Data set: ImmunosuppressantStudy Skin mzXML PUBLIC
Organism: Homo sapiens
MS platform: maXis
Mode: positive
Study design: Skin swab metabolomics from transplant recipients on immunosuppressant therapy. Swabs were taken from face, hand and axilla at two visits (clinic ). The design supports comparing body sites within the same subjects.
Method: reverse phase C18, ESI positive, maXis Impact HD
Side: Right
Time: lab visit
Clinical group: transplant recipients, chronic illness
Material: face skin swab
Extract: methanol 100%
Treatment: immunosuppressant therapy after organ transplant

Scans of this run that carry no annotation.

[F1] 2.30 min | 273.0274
(108.044,1.00);(92.049,0.40);(156.010,0.40);(109.048,0.14);(158.005,0.12);(157.015,0.07);(161.090,0.06);(201.006,0.06);(227.135,0.06);(80.051,0.06)

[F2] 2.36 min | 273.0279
(108.045,1.00);(92.050,0.37);(156.009,0.27);(109.047,0.19);(153.008,0.09);(203.061,0.08);(158.009,0.08);(184.033,0.08);(77.040,0.08);(110.060,0.08)

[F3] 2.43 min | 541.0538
(156.011,1.00);(283.150,0.53);(281.136,0.39);(181.050,0.34);(271.031,0.31);(267.155,0.29);(268.156,0.27);(272.032,0.24);(151.039,0.23);(219.101,0.17)

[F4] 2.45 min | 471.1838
(471.184,1.00);(234.086,0.35);(219.064,0.11);(441.178,0.11);(201.041,0.09);(185.039,0.08);(278.106,0.08);(158.007,0.08);(267.066,0.08);(123.044,0.07)

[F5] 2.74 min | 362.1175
(181.050,1.00);(97.065,0.12);(251.086,0.11);(153.055,0.10);(167.070,0.09);(171.065,0.08);(183.105,0.08);(141.095,0.08);(135.079,0.07);(208.049,0.07)

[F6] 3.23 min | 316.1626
(107.050,1.00);(133.065,0.52);(108.053,0.16);(237.093,0.15);(181.066,0.09);(99.042,0.09);(105.068,0.08);(91.053,0.07);(161.095,0.06);(212.114,0.06)

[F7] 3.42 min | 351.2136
(351.214,1.00);(333.206,0.19);(235.093,0.15);(304.203,0.09);(332.225,0.09);(161.979,0.08);(131.089,0.08);(165.073,0.08);(221.063,0.08);(294.180,0.08)

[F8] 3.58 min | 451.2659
(451.266,1.00);(449.251,0.36);(449.210,0.27);(251.127,0.17);(433.250,0.11);(199.062,0.11);(182.061,0.10);(209.096,0.10);(265.114,0.10);(417.118,0.10)

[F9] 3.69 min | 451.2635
(451.267,1.00);(435.267,0.21);(449.250,0.19);(393.215,0.15);(436.274,0.14);(293.132,0.13);(335.180,0.13);(431.238,0.12);(91.053,0.12);(391.204,0.11)

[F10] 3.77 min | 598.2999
(184.074,1.00);(595.341,0.22);(294.142,0.09);(338.102,0.09);(314.282,0.08);(339.121,0.08);(221.119,0.08);(581.775,0.08);(137.088,0.08);(289.167,0.08)

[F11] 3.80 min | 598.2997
(184.073,1.00);(598.296,0.11);(181.052,0.10);(595.336,0.10);(165.089,0.10);(185.073,0.10);(281.123,0.10);(395.204,0.09);(86.096,0.09);(162.065,0.09)

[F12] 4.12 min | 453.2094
(453.209,1.00);(451.264,0.50);(433.249,0.23);(147.082,0.16);(293.142,0.14);(213.039,0.14);(450.261,0.13);(251.121,0.12);(315.121,0.12);(378.070,0.11)

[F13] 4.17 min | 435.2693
(435.271,1.00);(433.218,0.14);(433.261,0.13);(347.226,0.12);(251.128,0.12);(417.265,0.08);(137.090,0.07);(183.038,0.07);(125.096,0.07);(189.115,0.07)

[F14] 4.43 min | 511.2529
(511.249,1.00);(509.275,0.19);(121.100,0.16);(509.310,0.16);(147.115,0.15);(299.095,0.11);(161.095,0.11);(197.059,0.11);(281.195,0.11);(370.089,0.11)

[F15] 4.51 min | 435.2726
(435.271,1.00);(433.256,0.21);(245.131,0.10);(227.128,0.10);(161.095,0.08);(189.110,0.08);(123.079,0.08);(165.093,0.07);(319.190,0.06);(147.114,0.06)

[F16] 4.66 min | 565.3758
(563.374,1.00);(565.371,0.66);(177.055,0.16);(139.073,0.11);(251.118,0.10);(449.285,0.10);(562.339,0.08);(353.237,0.08);(371.142,0.08);(308.158,0.07)

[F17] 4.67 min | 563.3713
(563.375,1.00);(561.348,0.12);(177.048,0.06);(251.117,0.06);(125.093,0.06);(447.260,0.05);(335.219,0.05);(503.288,0.05);(167.080,0.05);(193.077,0.05)

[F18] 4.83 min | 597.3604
(597.360,1.00);(409.255,0.23);(595.349,0.21);(353.233,0.19);(594.342,0.14);(439.225,0.12);(488.982,0.10);(223.155,0.09);(247.144,0.09);(427.238,0.09)

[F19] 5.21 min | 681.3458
(681.347,1.00);(493.242,0.24);(227.128,0.22);(184.075,0.21);(93.070,0.15);(123.081,0.14);(494.246,0.13);(679.464,0.12);(381.131,0.12);(221.115,0.11)

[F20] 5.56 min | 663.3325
(663.336,1.00);(249.110,0.29);(211.094,0.25);(475.234,0.25);(437.217,0.20);(190.117,0.19);(137.092,0.17);(661.395,0.17);(184.072,0.16);(227.128,0.15)

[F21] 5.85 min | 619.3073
(619.312,1.00);(540.005,0.95);(393.970,0.53);(558.022,0.44);(475.989,0.44);(477.985,0.42);(269.938,0.40);(415.976,0.30);(413.977,0.27);(331.953,0.27)

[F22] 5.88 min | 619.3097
(540.007,1.00);(477.987,0.82);(619.310,0.79);(455.992,0.47);(475.996,0.31);(331.953,0.28);(227.126,0.25);(415.977,0.22);(309.951,0.21);(290.924,0.20)

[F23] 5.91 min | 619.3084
(540.008,1.00);(619.309,0.79);(477.990,0.64);(558.014,0.41);(475.996,0.39);(331.949,0.28);(351.959,0.26);(415.975,0.26);(393.974,0.24);(455.990,0.18)

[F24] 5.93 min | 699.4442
(699.444,1.00);(605.424,0.08);(697.370,0.06);(697.437,0.06);(489.273,0.05);(189.110,0.04);(239.150,0.04);(399.234,0.04);(295.149,0.04);(135.118,0.04)

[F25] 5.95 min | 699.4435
(699.445,1.00);(697.421,0.22);(605.417,0.11);(189.111,0.09);(184.072,0.07);(179.104,0.07);(252.140,0.07);(639.388,0.07);(171.114,0.07);(696.417,0.06)

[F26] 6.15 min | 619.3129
(540.005,1.00);(619.312,0.92);(558.020,0.63);(477.990,0.54);(413.977,0.41);(457.983,0.32);(455.984,0.30);(331.953,0.29);(393.973,0.29);(475.994,0.26)

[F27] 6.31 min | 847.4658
(847.465,1.00);(591.221,0.13);(685.408,0.11);(228.133,0.09);(245.141,0.08);(484.359,0.08);(246.138,0.07);(592.229,0.07);(153.089,0.06);(529.312,0.06)

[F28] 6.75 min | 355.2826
(355.280,1.00);(150.095,0.08);(314.119,0.08);(137.051,0.08);(110.109,0.07);(153.084,0.07);(135.113,0.07);(187.101,0.07);(195.031,0.07);(212.093,0.07)

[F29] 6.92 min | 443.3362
(443.334,1.00);(135.083,0.07);(107.086,0.07);(135.118,0.07);(220.882,0.06);(105.071,0.06);(147.115,0.06);(189.114,0.06);(125.091,0.05);(181.154,0.05)

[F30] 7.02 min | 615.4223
(615.422,1.00);(225.165,0.15);(140.070,0.14);(85.066,0.10);(122.039,0.10);(181.092,0.10);(317.167,0.10);(135.083,0.10);(286.922,0.09);(131.079,0.09)

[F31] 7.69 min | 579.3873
(579.385,1.00);(577.396,0.19);(545.341,0.19);(267.122,0.10);(313.273,0.06);(323.192,0.06);(314.281,0.06);(576.404,0.06);(323.148,0.05);(235.132,0.05)

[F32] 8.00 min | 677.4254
(677.423,1.00);(675.442,0.45);(227.129,0.44);(213.113,0.35);(469.348,0.34);(423.197,0.23);(251.129,0.22);(309.273,0.22);(401.210,0.22);(313.276,0.21)

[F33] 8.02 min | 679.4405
(679.439,1.00);(491.328,0.22);(423.198,0.22);(505.351,0.17);(551.321,0.10);(677.454,0.10);(211.092,0.09);(506.348,0.07);(227.128,0.06);(507.361,0.06)

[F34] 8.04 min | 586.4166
(586.414,1.00);(427.352,0.66);(261.144,0.56);(184.893,0.52);(250.260,0.48);(265.150,0.48);(181.085,0.45);(102.066,0.44);(184.068,0.44);(227.129,0.44)

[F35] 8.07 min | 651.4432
(651.443,1.00);(649.444,0.27);(395.204,0.18);(477.356,0.07);(505.350,0.07);(396.209,0.06);(455.370,0.06);(313.271,0.06);(197.077,0.05);(311.293,0.05)

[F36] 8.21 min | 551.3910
(551.390,1.00);(549.374,0.17);(125.097,0.14);(547.393,0.13);(161.097,0.12);(101.060,0.10);(329.165,0.10);(280.136,0.10);(327.145,0.10);(425.228,0.10)

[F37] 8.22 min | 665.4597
(665.460,1.00);(663.470,0.29);(477.357,0.19);(311.294,0.18);(409.219,0.17);(309.278,0.14);(505.348,0.13);(184.074,0.12);(227.130,0.11);(189.113,0.09)

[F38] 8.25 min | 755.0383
(117.089,1.00);(233.173,0.48);(115.076,0.47);(603.395,0.35);(253.136,0.34);(163.111,0.31);(227.132,0.31);(187.151,0.28);(233.084,0.28);(95.051,0.26)

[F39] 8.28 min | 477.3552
(477.354,1.00);(306.129,0.05);(137.106,0.04);(475.341,0.04);(219.101,0.03);(419.152,0.03);(275.165,0.03);(183.140,0.03);(333.206,0.03);(85.081,0.03)

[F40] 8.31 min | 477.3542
(477.356,1.00);(362.189,0.24);(250.068,0.17);(249.071,0.15);(125.062,0.10);(333.152,0.09);(307.134,0.08);(413.261,0.08);(161.098,0.08);(123.041,0.07)

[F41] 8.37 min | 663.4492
(663.446,1.00);(495.266,0.91);(496.265,0.49);(661.459,0.43);(551.330,0.42);(439.202,0.39);(309.280,0.27);(283.259,0.25);(552.336,0.24);(311.297,0.23)

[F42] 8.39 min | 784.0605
(175.134,1.00);(233.176,0.96);(624.544,0.76);(115.076,0.73);(124.084,0.71);(291.203,0.66);(295.151,0.62);(563.378,0.61);(447.291,0.59);(313.195,0.58)

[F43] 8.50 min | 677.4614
(677.461,1.00);(675.481,0.60);(674.471,0.27);(505.348,0.26);(421.218,0.17);(419.240,0.15);(675.395,0.14);(607.395,0.14);(211.095,0.13);(489.348,0.13)

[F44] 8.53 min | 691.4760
(691.476,1.00);(689.473,0.47);(227.127,0.19);(309.277,0.19);(209.114,0.19);(435.239,0.17);(503.369,0.14);(361.231,0.12);(505.351,0.11);(397.224,0.10)

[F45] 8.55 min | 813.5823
(175.132,1.00);(291.216,0.70);(233.175,0.64);(255.158,0.55);(811.525,0.46);(99.082,0.43);(125.098,0.43);(117.090,0.40);(157.116,0.38);(234.175,0.34)

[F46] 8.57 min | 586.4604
(195.104,1.00);(167.105,0.94);(293.174,0.70);(411.362,0.52);(149.095,0.50);(275.166,0.38);(213.109,0.31);(427.362,0.30);(111.078,0.30);(163.111,0.30)

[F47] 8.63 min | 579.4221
(579.420,1.00);(577.410,0.35);(319.186,0.16);(105.067,0.11);(576.425,0.11);(125.097,0.08);(211.093,0.08);(260.240,0.08);(153.090,0.08);(378.325,0.08)

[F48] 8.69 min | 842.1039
(117.093,1.00);(175.132,0.98);(291.217,0.89);(233.177,0.70);(839.570,0.66);(176.135,0.52);(349.257,0.50);(838.617,0.50);(679.454,0.48);(189.111,0.47)

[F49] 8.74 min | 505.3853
(505.385,1.00);(503.373,0.03);(503.281,0.02);(121.103,0.02);(131.091,0.02);(152.993,0.02);(95.084,0.02);(302.299,0.02);(83.089,0.02);(171.020,0.02)

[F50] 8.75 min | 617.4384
(617.438,1.00);(333.167,0.67);(615.422,0.17);(334.170,0.09);(335.175,0.09);(361.198,0.06);(157.100,0.05);(237.111,0.05);(331.151,0.05);(101.022,0.05)

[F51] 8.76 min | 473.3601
(473.358,1.00);(191.105,0.29);(109.100,0.13);(471.342,0.13);(123.084,0.12);(253.043,0.10);(85.063,0.10);(93.074,0.10);(97.061,0.09);(192.110,0.09)

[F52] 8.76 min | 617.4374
(617.437,1.00);(333.166,0.24);(615.419,0.14);(331.153,0.11);(335.184,0.05);(334.173,0.05);(124.086,0.04);(361.204,0.04);(235.131,0.04);(393.974,0.04)

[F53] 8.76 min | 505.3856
(505.385,1.00);(457.282,0.07);(109.096,0.05);(147.124,0.05);(503.356,0.05);(305.076,0.04);(408.203,0.04);(139.070,0.04);(237.120,0.04);(454.447,0.04)

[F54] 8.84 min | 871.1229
(117.092,1.00);(175.134,0.75);(291.212,0.35);(329.158,0.31);(233.175,0.31);(176.138,0.23);(869.537,0.23);(313.193,0.22);(186.124,0.22);(372.256,0.21)

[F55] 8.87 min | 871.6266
(117.090,1.00);(175.132,0.70);(871.623,0.69);(233.174,0.56);(291.215,0.40);(371.242,0.40);(186.127,0.39);(869.603,0.37);(443.252,0.29);(561.409,0.29)

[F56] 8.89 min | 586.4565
(411.362,1.00);(397.346,0.72);(317.172,0.53);(398.348,0.37);(301.139,0.37);(412.368,0.22);(175.134,0.15);(233.168,0.14);(155.081,0.13);(301.255,0.13)

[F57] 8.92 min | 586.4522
(411.361,1.00);(412.364,0.50);(413.367,0.10);(319.192,0.09);(305.167,0.07);(119.089,0.05);(330.212,0.05);(301.137,0.05);(329.208,0.05);(231.123,0.05)

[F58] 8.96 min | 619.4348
(619.434,1.00);(361.235,0.46);(617.440,0.34);(209.076,0.27);(616.578,0.18);(415.967,0.14);(539.998,0.14);(335.174,0.12);(475.992,0.09);(558.013,0.08)

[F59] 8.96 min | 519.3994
(519.399,1.00);(127.074,0.16);(261.146,0.14);(199.152,0.11);(404.205,0.11);(135.085,0.10);(517.377,0.10);(381.150,0.09);(219.104,0.09);(298.353,0.09)

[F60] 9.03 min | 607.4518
(607.453,1.00);(605.440,0.42);(283.264,0.38);(175.131,0.18);(233.172,0.18);(429.277,0.18);(505.335,0.18);(255.233,0.16);(117.093,0.15);(197.080,0.15)

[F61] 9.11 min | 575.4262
(575.426,1.00);(261.146,0.16);(573.415,0.14);(291.193,0.08);(329.157,0.07);(572.424,0.07);(223.089,0.06);(269.188,0.06);(127.119,0.05);(168.036,0.05)

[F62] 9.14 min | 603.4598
(319.187,1.00);(603.456,0.34);(320.193,0.17);(601.444,0.12);(601.527,0.09);(317.173,0.05);(600.464,0.05);(233.117,0.04);(286.946,0.04);(277.134,0.04)

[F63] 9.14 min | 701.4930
(701.496,1.00);(417.227,0.64);(699.478,0.25);(415.214,0.22);(418.224,0.21);(213.126,0.15);(698.941,0.15);(459.379,0.13);(698.453,0.13);(647.497,0.12)

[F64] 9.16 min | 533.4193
(533.418,1.00);(137.056,0.08);(531.390,0.06);(531.324,0.05);(282.277,0.05);(399.178,0.04);(166.124,0.04);(248.041,0.04);(99.085,0.04);(219.105,0.04)

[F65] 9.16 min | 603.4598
(319.190,1.00);(603.457,0.41);(320.192,0.27);(601.440,0.11);(601.529,0.10);(346.211,0.09);(151.112,0.09);(320.154,0.07);(259.172,0.07);(321.197,0.07)

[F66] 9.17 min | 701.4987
(701.496,1.00);(417.227,0.57);(699.484,0.27);(317.171,0.21);(645.449,0.19);(419.239,0.18);(443.274,0.14);(698.469,0.14);(379.243,0.13);(211.101,0.12)

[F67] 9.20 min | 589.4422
(589.444,1.00);(305.174,0.87);(587.549,0.36);(306.178,0.20);(587.432,0.15);(277.140,0.12);(301.173,0.11);(275.124,0.10);(302.180,0.09);(329.205,0.08)

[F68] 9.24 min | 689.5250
(689.530,1.00);(687.510,0.60);(319.188,0.49);(261.146,0.32);(309.279,0.27);(573.450,0.27);(377.232,0.22);(404.250,0.19);(320.187,0.17);(574.448,0.16)

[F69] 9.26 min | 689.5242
(689.528,1.00);(687.490,0.48);(377.229,0.40);(261.147,0.25);(573.445,0.19);(317.171,0.17);(686.508,0.17);(402.235,0.17);(405.227,0.16);(431.239,0.16)

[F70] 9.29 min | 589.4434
(589.441,1.00);(587.546,0.31);(310.308,0.09);(181.083,0.07);(332.218,0.06);(277.142,0.06);(587.440,0.06);(305.169,0.05);(253.928,0.04);(303.198,0.04)

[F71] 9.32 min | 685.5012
(401.229,1.00);(685.499,0.57);(402.234,0.15);(403.247,0.08);(683.483,0.07);(399.213,0.06);(377.229,0.06);(429.260,0.06);(227.127,0.06);(375.213,0.06)

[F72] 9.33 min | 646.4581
(391.208,1.00);(389.242,0.84);(117.091,0.78);(233.174,0.78);(371.244,0.73);(115.075,0.70);(313.198,0.65);(644.471,0.61);(278.179,0.57);(175.134,0.53)

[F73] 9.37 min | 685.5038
(401.230,1.00);(685.502,0.52);(402.235,0.23);(181.084,0.09);(375.216,0.09);(403.234,0.08);(399.214,0.08);(311.299,0.06);(317.174,0.06);(360.037,0.06)

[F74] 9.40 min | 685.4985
(401.229,1.00);(685.499,0.42);(402.234,0.24);(403.236,0.12);(377.233,0.07);(401.156,0.05);(429.257,0.05);(177.089,0.04);(317.175,0.04);(149.092,0.04)

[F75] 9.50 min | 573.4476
(233.113,1.00);(227.203,0.21);(291.193,0.18);(573.450,0.18);(234.119,0.14);(235.127,0.13);(261.143,0.10);(571.429,0.09);(231.100,0.09);(269.136,0.08)

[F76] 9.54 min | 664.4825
(309.278,1.00);(311.294,0.54);(661.497,0.34);(312.295,0.29);(175.132,0.29);(310.280,0.23);(233.174,0.19);(115.074,0.17);(662.596,0.15);(313.187,0.14)

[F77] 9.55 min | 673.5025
(673.497,1.00);(361.231,0.67);(389.228,0.56);(671.488,0.24);(333.167,0.22);(670.457,0.18);(359.218,0.17);(386.233,0.15);(361.192,0.15);(415.236,0.13)

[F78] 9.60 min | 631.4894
(319.186,1.00);(631.487,0.23);(629.568,0.18);(320.192,0.14);(317.171,0.11);(347.215,0.11);(307.186,0.10);(283.258,0.09);(345.203,0.09);(80.950,0.08)

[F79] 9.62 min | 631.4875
(319.188,1.00);(631.492,0.34);(320.189,0.20);(283.264,0.13);(629.549,0.10);(629.395,0.08);(375.246,0.08);(629.473,0.07);(318.175,0.07);(307.197,0.06)

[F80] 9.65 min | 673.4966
(673.499,1.00);(671.525,0.17);(671.488,0.16);(359.220,0.15);(335.179,0.11);(137.134,0.10);(333.166,0.10);(389.222,0.10);(361.231,0.10);(195.100,0.09)

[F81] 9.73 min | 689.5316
(689.531,1.00);(687.135,0.69);(403.246,0.54);(687.512,0.44);(375.212,0.37);(686.791,0.36);(687.459,0.36);(687.803,0.34);(255.231,0.29);(377.231,0.18)

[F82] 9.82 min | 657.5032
(361.233,1.00);(317.172,0.82);(657.503,0.51);(318.175,0.37);(362.237,0.24);(587.466,0.23);(359.218,0.19);(255.228,0.17);(309.274,0.17);(343.191,0.16)
